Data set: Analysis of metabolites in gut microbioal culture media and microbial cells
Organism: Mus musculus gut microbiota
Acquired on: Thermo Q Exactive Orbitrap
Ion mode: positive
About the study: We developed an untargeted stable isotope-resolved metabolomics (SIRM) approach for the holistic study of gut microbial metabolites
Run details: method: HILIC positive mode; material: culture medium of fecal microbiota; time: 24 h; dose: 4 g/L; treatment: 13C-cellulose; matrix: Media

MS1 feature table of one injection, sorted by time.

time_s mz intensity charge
375 288.0296 2.1e6 -
375 197.0581 2.0e6 -
375 328.1494 1.9e6 -
375 187.0711 1.8e6 -
375 215.0849 1.7e6 -
375 269.1127 1.7e6 -
375 318.0423 1.5e6 -
375 198.0758 1.5e6 -
375 295.1283 1.4e6 -
375 213.0867 1.3e6 -
375 431.2128 1.3e6 -
375 401.2022 1.3e6 -
375 245.0950 1.2e6 -
375 367.0983 1.2e6 -
375 169.0606 1.2e6 -
375 236.0581 1.2e6 -
375 241.1179 1.1e6 -
375 201.0867 1.1e6 -
375 198.0216 1.1e6 -
375 291.9793 1.0e6 -
375 227.1023 1.0e6 -
375 130.0693 1.0e6 -
375 294.0566 1.0e6 -
375 240.9654 1.0e6 -
375 114.0552 1.0e6 -
375 212.1026 9.3e5 -
375 315.1546 9.3e5 -
375 200.0918 9.2e5 -
375 419.1947 9.0e5 -
375 390.1796 8.9e5 -
375 301.0845 8.7e5 -
375 254.1135 8.5e5 -
375 227.1135 8.1e5 -
375 203.0386 8.1e5 -
375 142.0498 7.9e5 -
375 353.1447 7.2e5 -
375 407.1580 7.0e5 -
375 569.2914 7.0e5 -
375 393.1759 6.7e5 -
375 367.1610 6.7e5 -
